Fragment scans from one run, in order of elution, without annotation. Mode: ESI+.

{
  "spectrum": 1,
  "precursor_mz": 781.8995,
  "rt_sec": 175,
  "peak_list": [[86.0487, 30.9], [212.0769, 13.1], [229.1312, 23.4], [241.0960, 12.9], [244.1071, 32.0], [258.1253, 37.8], [286.1222, 49.4], [353.2065, 15.5], [354.1910, 14.9], [373.1603, 16.5], [381.2029, 13.9], [401.1563, 25.0], [411.7190, 13.2], [430.1870, 22.0], [440.1702, 15.1], [440.2429, 46.4], [458.1813, 85.2], [459.1858, 16.4], [496.7585, 80.5], [497.2588, 50.8], [497.7608, 16.5], [525.2642, 31.0], [543.2754, 88.5], [544.2770, 24.4], [553.2595, 23.7], [553.3021, 13.5], [555.2862, 31.2], [556.2920, 13.6], [571.2705, 100.0], [572.2737, 31.1], [612.3106, 67.7], [613.3126, 19.2], [639.3342, 15.7], [755.3980, 15.9], [778.3818, 13.2], [781.8994, 83.3]]
}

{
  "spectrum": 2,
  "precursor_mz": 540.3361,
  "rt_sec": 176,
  "peak_list": [[70.0129, 9.4], [86.0483, 10.0], [98.0148, 4.5], [126.0156, 8.8], [183.1194, 43.9], [184.1226, 5.3], [195.0847, 7.0], [211.1180, 45.5], [212.1211, 6.0], [233.1261, 6.6], [308.1809, 14.0], [312.1761, 5.1], [326.1933, 3.9], [330.1882, 30.9], [331.1914, 5.7], [427.2475, 100.0], [428.2505, 24.0], [429.2529, 3.9], [540.3370, 9.3]]
}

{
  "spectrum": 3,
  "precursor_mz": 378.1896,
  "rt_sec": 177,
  "peak_list": [[70.0128, 53.5], [84.0328, 6.6], [86.0485, 54.7], [115.0094, 5.8], [115.0431, 9.2], [116.0294, 5.6], [120.0410, 8.9], [125.0310, 12.1], [129.0624, 7.0], [131.0421, 6.3], [139.0500, 5.9], [147.0785, 6.0], [157.0281, 32.6], [167.0497, 61.0], [175.0409, 26.6], [183.1196, 20.4], [184.0789, 38.6], [195.0482, 23.6], [201.0949, 14.5], [203.0393, 29.1], [212.0767, 97.4], [213.0805, 6.9], [229.1306, 100.0], [230.1343, 15.6], [239.1143, 10.6], [244.1449, 7.8], [263.1184, 22.5], [264.1154, 9.7], [267.1164, 9.0], [280.1453, 6.5], [300.1009, 9.6], [308.1434, 7.1], [309.1293, 28.1], [310.1301, 6.2], [316.1339, 16.6], [325.1711, 6.5]]
}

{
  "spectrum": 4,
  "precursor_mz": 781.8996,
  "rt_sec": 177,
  "peak_list": [[86.0482, 23.0], [171.0458, 19.7], [189.0588, 15.0], [212.0777, 18.8], [229.1309, 23.9], [241.0947, 19.7], [244.1061, 24.9], [258.1230, 25.8], [286.1219, 49.9], [287.1238, 15.2], [353.2069, 19.7], [354.1896, 16.4], [355.1494, 24.3], [381.2036, 16.3], [383.1444, 15.5], [401.1575, 43.2], [427.2445, 19.7], [430.1875, 18.5], [440.1697, 21.7], [440.2415, 50.5], [441.2437, 14.9], [458.1817, 81.3], [459.1829, 20.6], [496.7580, 56.8], [497.2605, 33.7], [525.2644, 27.5], [543.2755, 100.0], [544.2770, 31.9], [553.2571, 27.0], [555.2878, 26.0], [571.2720, 94.7], [572.2745, 33.8], [612.3106, 58.2], [613.3179, 15.8], [778.3889, 16.7], [781.9021, 48.3]]
}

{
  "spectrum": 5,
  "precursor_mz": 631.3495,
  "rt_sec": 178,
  "peak_list": [[86.0118, 14.9], [86.0486, 15.1], [116.0291, 12.6], [142.0137, 3.8], [143.0451, 12.2], [143.0821, 4.5], [171.0446, 39.1], [173.0609, 33.3], [199.1165, 11.1], [217.0920, 5.0], [227.1146, 14.4], [229.1300, 5.5], [230.0888, 7.2], [256.1453, 11.0], [284.1423, 31.8], [285.1453, 5.3], [314.1554, 25.6], [369.2368, 12.0], [397.2355, 5.3], [399.1765, 10.9], [432.2170, 3.8], [474.7620, 5.6], [475.2631, 3.6], [488.7601, 12.9], [489.2599, 6.0], [489.7657, 4.1], [512.2701, 5.6], [517.2717, 5.7], [537.3011, 9.7], [545.3062, 4.1], [574.8056, 100.0], [575.3074, 59.5], [575.8087, 20.1], [576.3115, 5.1], [612.3126, 5.2], [631.3503, 90.1]]
}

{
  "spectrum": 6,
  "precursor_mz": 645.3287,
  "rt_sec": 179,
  "peak_list": [[70.0126, 8.9], [86.0484, 20.6], [104.0089, 31.9], [120.0399, 10.5], [127.0479, 10.0], [155.0473, 27.0], [171.0454, 13.1], [181.0668, 15.6], [183.1195, 27.5], [199.0801, 30.0], [201.0807, 9.7], [209.0653, 27.1], [211.1187, 23.4], [217.1109, 46.2], [226.0934, 7.4], [227.0787, 26.9], [229.0762, 23.4], [229.1308, 13.1], [244.1071, 17.9], [245.1075, 13.9], [246.1207, 7.2], [284.1202, 8.4], [288.1737, 10.6], [302.1338, 7.0], [340.1192, 100.0], [341.1212, 22.1], [343.1836, 39.2], [358.1302, 28.5], [359.1345, 7.0], [425.2132, 38.3], [426.2163, 7.8], [443.2234, 7.5], [453.2081, 13.4], [471.2218, 13.2], [510.2356, 10.2], [645.3307, 27.2]]
}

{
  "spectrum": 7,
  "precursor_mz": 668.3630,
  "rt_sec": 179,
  "peak_list": [[70.0132, 6.2], [167.0494, 6.6], [171.0450, 3.8], [184.0783, 12.8], [195.0479, 5.7], [201.0959, 11.5], [212.0770, 58.9], [213.0797, 6.6], [229.0953, 3.9], [229.1308, 100.0], [230.1341, 13.9], [264.1142, 3.2], [309.1310, 7.3], [326.1563, 7.7], [343.1838, 9.7], [423.2155, 5.0], [440.2432, 45.6], [441.2461, 11.5]]
}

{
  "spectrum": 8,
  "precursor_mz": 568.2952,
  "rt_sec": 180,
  "peak_list": [[70.0128, 14.7], [167.0501, 3.8], [169.1017, 100.0], [170.1050, 11.5], [195.0488, 4.3], [197.1004, 36.4], [198.1035, 4.3], [213.0605, 4.8], [231.1467, 8.7], [241.0596, 10.1], [255.0762, 5.2], [292.1107, 4.5], [310.1232, 3.1], [328.2087, 37.7], [329.2112, 7.5], [338.1209, 34.4], [339.1248, 5.4], [409.1993, 12.9], [410.2017, 3.5], [437.1949, 7.1]]
}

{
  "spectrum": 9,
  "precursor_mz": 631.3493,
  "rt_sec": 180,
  "peak_list": [[70.0128, 9.5], [86.0119, 19.7], [86.0484, 22.0], [116.0295, 16.9], [120.0400, 8.9], [143.0458, 13.0], [169.1012, 7.7], [171.0449, 53.4], [173.0612, 40.2], [183.1188, 8.4], [199.1164, 15.0], [211.1183, 7.6], [217.0950, 10.7], [227.1153, 16.1], [229.1303, 12.6], [230.0894, 34.9], [256.1439, 11.5], [284.1417, 35.8], [291.1286, 12.9], [314.1553, 60.6], [349.2097, 11.1], [369.2381, 13.9], [397.2347, 8.7], [399.1763, 15.4], [432.2179, 7.3], [474.7638, 8.7], [488.7592, 13.4], [489.2636, 8.0], [512.2678, 7.2], [517.2683, 7.3], [537.2990, 12.0], [574.8054, 91.2], [575.3076, 69.6], [575.8102, 22.1], [590.2793, 7.3], [631.3500, 100.0]]
}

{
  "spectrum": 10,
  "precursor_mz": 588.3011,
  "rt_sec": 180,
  "peak_list": [[70.0128, 11.0], [120.0401, 5.1], [155.0471, 4.3], [169.1012, 6.9], [199.0801, 30.6], [200.0832, 3.4], [217.1082, 31.6], [218.1116, 5.1], [227.0782, 52.5], [228.0813, 7.3], [229.0944, 18.7], [229.1301, 4.3], [245.1045, 18.5], [247.1070, 11.3], [326.1567, 6.1], [344.1683, 100.0], [345.1718, 17.8], [350.1939, 6.2], [374.1595, 3.0], [477.1905, 11.3], [478.1921, 3.1], [491.2435, 9.9], [492.2506, 3.0], [588.3013, 9.5]]
}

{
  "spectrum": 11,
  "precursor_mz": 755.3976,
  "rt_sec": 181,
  "peak_list": [[70.0133, 9.5], [86.0483, 21.3], [120.0397, 11.5], [143.0805, 13.0], [155.0464, 16.1], [156.0458, 12.9], [169.1023, 10.5], [171.0441, 31.5], [173.0603, 11.8], [183.1166, 10.1], [189.0581, 13.3], [201.0960, 12.7], [211.1192, 22.2], [212.0766, 61.8], [213.0765, 10.5], [226.0930, 13.2], [229.1314, 100.0], [230.1328, 12.1], [244.1076, 25.5], [245.1045, 9.4], [286.1190, 9.7], [326.1912, 10.7], [328.2065, 8.4], [343.1844, 9.3], [399.2123, 15.9], [401.1750, 8.6], [413.2327, 8.2], [414.2337, 16.5], [427.2483, 11.1], [439.2838, 21.8], [440.2429, 72.1], [441.2421, 23.3], [527.2417, 12.0], [752.3467, 12.7], [753.4422, 7.9], [755.3985, 15.1]]
}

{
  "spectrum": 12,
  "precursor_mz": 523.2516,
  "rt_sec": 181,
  "peak_list": [[70.0128, 22.7], [98.0147, 3.3], [116.0294, 32.5], [120.0402, 51.5], [121.0435, 4.8], [126.0154, 4.8], [136.0383, 89.8], [137.0419, 9.0], [217.1083, 100.0], [218.1114, 14.9], [233.1050, 78.0], [234.1084, 11.9], [245.1064, 62.6], [246.1096, 11.2], [261.1030, 85.2], [262.1061, 15.9], [263.1189, 49.5], [264.1218, 8.5], [360.1800, 24.2], [361.1838, 5.0], [408.1828, 22.6], [409.1862, 7.1], [523.2517, 24.3]]
}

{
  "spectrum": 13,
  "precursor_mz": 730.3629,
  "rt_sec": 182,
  "peak_list": [[70.0127, 8.3], [129.0635, 8.0], [147.0773, 9.9], [217.1084, 24.6], [218.1121, 4.2], [226.1305, 13.6], [243.0572, 3.2], [244.1432, 100.0], [245.1066, 5.3], [245.1466, 14.4], [263.1194, 3.5], [340.1194, 23.0], [341.1220, 4.3], [391.2261, 5.6], [433.2004, 4.8], [459.1998, 6.2], [487.1950, 3.5], [488.2817, 14.7], [489.2871, 5.4], [730.3638, 97.4]]
}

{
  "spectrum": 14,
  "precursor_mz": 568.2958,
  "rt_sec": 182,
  "peak_list": [[70.0129, 22.4], [86.0490, 8.6], [120.0409, 4.0], [127.0475, 5.8], [129.0633, 5.0], [136.0388, 4.3], [155.0473, 8.7], [169.1018, 100.0], [170.1052, 13.8], [171.0458, 6.3], [183.1195, 6.5], [186.0946, 7.0], [195.0496, 4.6], [197.1003, 35.8], [198.1017, 4.7], [211.1196, 5.5], [213.0618, 8.2], [226.0944, 10.4], [227.0789, 4.7], [229.1309, 6.3], [230.0903, 13.7], [231.1454, 9.6], [241.0587, 10.7], [244.1068, 4.3], [255.0754, 6.0], [263.1176, 5.1], [284.1072, 7.6], [292.1140, 5.3], [328.2081, 36.3], [329.2103, 6.3], [338.1213, 36.3], [339.1247, 6.4], [339.1888, 6.0], [409.1991, 10.4], [410.2017, 4.1], [437.1931, 8.2]]
}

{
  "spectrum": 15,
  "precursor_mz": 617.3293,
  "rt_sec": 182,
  "peak_list": [[70.0128, 11.0], [86.0481, 7.2], [116.0293, 4.5], [120.0406, 11.1], [127.0473, 31.8], [129.0638, 4.6], [155.0475, 65.9], [156.0490, 8.5], [171.0455, 4.4], [183.1194, 81.1], [184.1220, 9.5], [211.1181, 53.5], [212.1220, 7.7], [217.1078, 8.5], [219.1089, 11.4], [229.1298, 4.1], [245.1074, 8.5], [274.1344, 7.6], [284.1207, 20.5], [285.1232, 4.4], [298.1588, 5.5], [302.1335, 14.1], [316.1718, 100.0], [317.1748, 19.8], [341.1656, 4.6], [371.1972, 7.6], [399.1933, 16.5], [455.9809, 4.1], [463.2499, 6.7], [475.9872, 4.3], [477.9816, 6.8], [484.2858, 7.1], [512.2827, 7.8], [540.0027, 19.4], [558.0142, 7.4], [617.3319, 11.5]]
}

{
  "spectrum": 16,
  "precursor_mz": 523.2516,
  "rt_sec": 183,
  "peak_list": [[70.0129, 22.1], [98.0149, 3.5], [116.0293, 34.3], [120.0402, 49.7], [121.0433, 5.3], [126.0157, 4.5], [136.0382, 91.3], [137.0415, 9.5], [217.1083, 100.0], [218.1116, 14.1], [233.1050, 73.6], [234.1078, 12.3], [245.1062, 58.5], [246.1095, 9.5], [261.1030, 74.7], [262.1066, 13.1], [263.1185, 48.9], [264.1217, 8.0], [360.1806, 21.9], [361.1822, 4.3], [408.1825, 19.1], [409.1848, 5.3], [523.2518, 19.5]]
}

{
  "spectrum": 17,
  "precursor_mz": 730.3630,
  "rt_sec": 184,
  "peak_list": [[70.0130, 11.7], [86.0480, 3.4], [129.0638, 8.5], [147.0771, 13.4], [155.0468, 4.3], [171.0456, 4.2], [217.1081, 26.5], [218.1108, 3.3], [226.1297, 15.3], [244.1064, 6.2], [244.1436, 98.2], [245.1052, 7.8], [245.1465, 16.6], [263.1191, 4.7], [340.1189, 20.5], [341.1223, 4.6], [391.2251, 5.9], [413.2307, 10.4], [433.1996, 6.3], [459.2003, 5.2], [487.1972, 3.5], [488.2815, 14.1], [489.2844, 3.4], [730.3635, 100.0]]
}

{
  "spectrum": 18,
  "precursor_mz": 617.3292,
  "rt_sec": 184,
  "peak_list": [[70.0127, 15.4], [86.0484, 11.3], [116.0294, 10.1], [120.0404, 21.7], [127.0476, 31.6], [152.0478, 10.9], [155.0474, 66.4], [171.0442, 7.9], [183.1194, 70.7], [184.1229, 9.8], [211.1182, 61.8], [212.1203, 8.0], [217.1093, 9.6], [219.1086, 8.5], [229.1309, 7.8], [245.1086, 9.5], [247.1340, 8.0], [263.1190, 9.5], [284.1184, 19.5], [293.1436, 18.5], [302.1330, 12.8], [316.1716, 100.0], [317.1735, 14.4], [326.1922, 7.9], [341.1682, 9.9], [393.9606, 8.8], [399.1949, 13.5], [415.9637, 8.4], [455.9796, 10.2], [463.2513, 8.3], [475.9866, 11.7], [477.9840, 22.8], [484.2866, 7.8], [540.0016, 52.9], [558.0142, 19.9], [617.3287, 15.3]]
}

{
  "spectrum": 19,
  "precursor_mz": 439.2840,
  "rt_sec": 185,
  "peak_list": [[70.0128, 14.1], [86.0484, 13.7], [98.0149, 3.6], [116.0293, 18.8], [126.0159, 3.7], [183.1194, 100.0], [184.1226, 11.9], [211.1181, 85.9], [212.1214, 12.0], [229.1310, 15.4], [324.2133, 10.3], [326.1929, 9.5], [439.2849, 5.4]]
}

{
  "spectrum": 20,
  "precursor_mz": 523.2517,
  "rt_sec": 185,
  "peak_list": [[70.0131, 23.4], [98.0141, 3.5], [116.0295, 33.1], [119.0085, 3.1], [120.0403, 57.5], [121.0435, 3.9], [126.0153, 3.4], [136.0382, 94.2], [137.0416, 6.9], [217.1082, 100.0], [218.1114, 17.2], [233.1050, 82.0], [234.1080, 13.0], [245.1059, 60.8], [246.1094, 10.9], [256.1451, 3.3], [261.1032, 79.3], [262.1059, 14.2], [263.1184, 46.9], [264.1210, 8.3], [360.1796, 23.2], [361.1825, 4.1], [408.1827, 20.3], [409.1864, 5.3], [523.2523, 18.2]]
}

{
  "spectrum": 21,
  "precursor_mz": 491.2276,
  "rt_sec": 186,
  "peak_list": [[70.0129, 30.4], [86.0126, 5.3], [86.0492, 9.6], [104.0089, 38.6], [110.0291, 4.5], [116.0293, 28.2], [120.0404, 66.7], [121.0442, 4.8], [127.0478, 7.1], [129.0639, 11.1], [136.0379, 40.4], [137.0410, 5.9], [155.0474, 6.9], [156.0444, 3.8], [173.0793, 8.5], [181.0669, 15.0], [183.1186, 6.4], [201.0784, 34.8], [217.1079, 71.9], [218.1131, 9.7], [227.0794, 4.7], [229.0768, 30.0], [229.1310, 100.0], [230.1335, 12.4], [235.1201, 20.7], [245.1054, 34.0], [246.1091, 6.0], [263.1182, 31.8], [264.1197, 8.2], [328.1484, 9.4], [330.1526, 4.4], [358.1444, 6.8], [360.1772, 16.1], [376.1581, 48.3], [377.1597, 14.9], [491.2267, 9.6]]
}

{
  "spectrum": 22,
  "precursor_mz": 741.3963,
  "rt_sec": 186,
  "peak_list": [[70.0132, 18.0], [86.0480, 17.9], [120.0401, 10.9], [127.0468, 12.8], [129.0633, 10.9], [143.0817, 10.9], [155.0482, 30.3], [171.0447, 16.9], [173.0613, 11.3], [183.1193, 24.4], [211.1166, 14.8], [217.1079, 20.9], [229.1314, 26.7], [230.0903, 61.5], [231.0917, 9.8], [240.1077, 10.2], [244.1067, 16.9], [245.1058, 11.2], [252.1148, 17.1], [270.1267, 9.8], [286.1576, 9.6], [302.1317, 20.3], [337.2092, 45.8], [365.2054, 34.1], [366.2090, 9.6], [383.2204, 36.6], [384.2218, 13.5], [399.1963, 11.8], [484.2859, 41.1], [485.2879, 14.3], [512.2833, 57.1], [513.2864, 15.5], [594.3250, 15.8], [610.3266, 10.0], [739.4366, 9.6], [741.3958, 100.0]]
}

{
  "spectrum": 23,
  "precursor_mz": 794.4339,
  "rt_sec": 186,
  "peak_list": [[70.0126, 17.5], [86.0478, 13.1], [120.0408, 17.5], [127.0485, 14.0], [155.0479, 44.7], [169.1015, 16.9], [171.0437, 15.8], [173.0624, 16.4], [189.0580, 19.1], [212.0757, 12.3], [226.0935, 19.4], [226.1296, 25.0], [229.1295, 18.0], [233.1059, 14.7], [244.1066, 24.7], [254.1281, 31.2], [261.1030, 30.8], [270.1250, 15.7], [283.1579, 12.5], [311.1548, 41.3], [339.2249, 13.2], [350.1586, 18.3], [358.1618, 45.5], [359.1636, 12.1], [367.2245, 15.1], [396.2505, 77.9], [397.2525, 19.2], [424.2474, 67.8], [425.2506, 24.8], [439.2814, 29.4], [582.8033, 21.8], [619.3252, 16.3], [791.3974, 36.4], [791.8971, 24.2], [792.3852, 27.5], [794.4373, 100.0]]
}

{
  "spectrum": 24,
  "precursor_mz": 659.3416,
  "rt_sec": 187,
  "peak_list": [[70.0130, 7.6], [120.0404, 14.6], [141.0656, 22.3], [169.0651, 39.3], [170.0685, 4.4], [199.0802, 17.4], [217.1080, 9.0], [227.0783, 40.6], [228.0819, 4.7], [229.0940, 12.8], [245.1051, 9.5], [247.1069, 7.4], [298.1366, 6.6], [316.1501, 10.7], [326.1568, 5.5], [344.1682, 100.0], [345.1714, 18.1], [374.1609, 3.3], [413.2095, 4.3], [491.2444, 12.3], [492.2493, 3.8], [588.3022, 4.0], [659.3408, 31.0]]
}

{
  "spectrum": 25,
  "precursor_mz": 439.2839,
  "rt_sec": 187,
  "peak_list": [[70.0128, 20.2], [86.0483, 16.5], [98.0151, 3.1], [116.0290, 20.9], [126.0152, 4.4], [169.1007, 4.5], [183.1192, 100.0], [184.1223, 13.3], [197.1010, 3.3], [211.1179, 84.8], [212.1215, 11.6], [229.1302, 15.7], [324.2143, 8.9], [326.1929, 9.8], [439.2843, 5.1]]
}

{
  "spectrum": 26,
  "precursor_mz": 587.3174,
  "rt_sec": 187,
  "peak_list": [[70.0128, 12.4], [86.0486, 7.0], [120.0405, 9.9], [127.0471, 53.8], [128.0506, 4.5], [155.0471, 100.0], [156.0499, 10.6], [171.0452, 3.7], [183.1197, 48.2], [184.1219, 5.7], [189.0949, 8.5], [211.1178, 27.8], [212.0767, 3.7], [212.1218, 4.8], [217.1074, 8.5], [229.1285, 4.4], [240.1469, 4.2], [244.1072, 4.3], [245.1063, 5.4], [250.1332, 5.8], [263.1189, 45.9], [264.1219, 8.3], [268.1453, 7.3], [274.1346, 5.1], [284.1213, 11.3], [286.1580, 69.8], [287.1616, 11.4], [297.1747, 4.0], [302.1329, 9.4], [320.1456, 29.3], [321.1495, 6.0], [325.1729, 9.0], [371.1954, 4.2], [399.1912, 6.4], [433.2346, 5.1], [587.3182, 23.6]]
}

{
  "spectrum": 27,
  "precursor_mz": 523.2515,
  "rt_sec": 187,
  "peak_list": [[70.0125, 31.3], [86.0485, 8.4], [110.0288, 5.3], [116.0299, 44.7], [119.0079, 6.8], [120.0403, 57.3], [121.0451, 6.2], [127.0465, 5.3], [129.0635, 6.2], [136.0380, 96.6], [137.0411, 10.8], [143.0803, 3.8], [155.0468, 13.5], [171.0453, 6.9], [173.0587, 9.6], [201.0945, 4.4], [211.1176, 4.3], [215.1128, 3.9], [217.1076, 100.0], [218.1100, 15.9], [226.1302, 4.0], [229.1289, 5.2], [233.1054, 74.4], [234.1096, 10.6], [245.1061, 61.0], [246.1066, 7.5], [261.1025, 76.3], [262.1071, 12.2], [263.1186, 54.7], [264.1213, 8.9], [337.1526, 4.9], [360.1798, 22.1], [361.1851, 4.9], [408.1826, 22.7], [409.1863, 5.5], [523.2499, 20.0]]
}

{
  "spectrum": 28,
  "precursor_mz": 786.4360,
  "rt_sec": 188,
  "peak_list": [[116.0300, 7.7], [127.0472, 11.9], [155.0467, 25.5], [169.1020, 8.6], [171.0449, 6.5], [173.0601, 6.6], [189.0572, 6.9], [217.1076, 11.7], [226.0963, 6.3], [226.1308, 20.4], [244.1082, 6.2], [245.1057, 21.2], [254.1288, 16.5], [283.1571, 8.1], [311.1555, 33.4], [312.1612, 6.0], [322.1978, 8.3], [341.1343, 9.2], [343.1521, 9.0], [360.1797, 31.2], [361.1792, 8.3], [371.1468, 13.4], [396.2500, 85.4], [397.2521, 21.7], [406.2354, 6.4], [424.2468, 66.3], [425.2509, 16.8], [537.2998, 10.6], [574.8052, 21.7], [575.3062, 14.2], [575.8084, 6.6], [700.3347, 7.6], [730.3468, 12.1], [750.4302, 10.4], [784.3983, 7.1], [786.4362, 100.0]]
}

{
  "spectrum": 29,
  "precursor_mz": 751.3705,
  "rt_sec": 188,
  "peak_list": [[70.0127, 23.8], [86.0482, 17.9], [120.0406, 29.1], [136.0380, 36.2], [143.0813, 17.5], [155.0479, 14.9], [166.0542, 30.1], [169.1015, 24.5], [171.0437, 27.2], [181.0663, 19.4], [197.1018, 27.3], [199.0811, 12.0], [201.0951, 14.1], [209.0633, 15.8], [229.0940, 12.8], [229.1314, 20.3], [233.1054, 36.8], [244.1075, 17.9], [244.1413, 23.6], [261.1021, 49.4], [262.1056, 15.0], [263.1197, 88.8], [264.1234, 19.5], [270.1209, 12.2], [294.1070, 17.1], [326.1564, 52.2], [360.1788, 31.0], [374.1594, 16.1], [392.1722, 19.0], [461.2338, 24.3], [489.2275, 100.0], [490.2323, 32.3], [588.2972, 18.0], [748.3461, 19.5], [749.3438, 13.2], [751.3705, 95.4]]
}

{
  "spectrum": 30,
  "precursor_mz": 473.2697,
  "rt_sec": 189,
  "peak_list": [[70.0129, 31.9], [86.0481, 4.0], [98.0149, 13.0], [120.0402, 57.0], [121.0430, 5.0], [126.0157, 17.1], [132.0647, 3.2], [167.0857, 9.6], [195.0852, 12.3], [217.1081, 100.0], [218.1112, 11.6], [229.1305, 9.0], [245.1064, 47.2], [246.1107, 8.7], [263.1190, 13.3], [279.1517, 52.8], [280.1551, 8.8], [342.1686, 7.1], [360.1818, 18.2], [376.2122, 54.5], [377.2150, 12.4], [473.2707, 67.4]]
}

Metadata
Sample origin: Pseudomonas fluorescens
MS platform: impact HD
Preparation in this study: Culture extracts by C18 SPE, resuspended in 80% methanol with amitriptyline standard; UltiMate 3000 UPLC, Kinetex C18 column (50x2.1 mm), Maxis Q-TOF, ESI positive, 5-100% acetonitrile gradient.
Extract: methanol
Medium: DSMZ medium 514
Setting: growth temperature 28 C
Strain: DSM 106121
Title: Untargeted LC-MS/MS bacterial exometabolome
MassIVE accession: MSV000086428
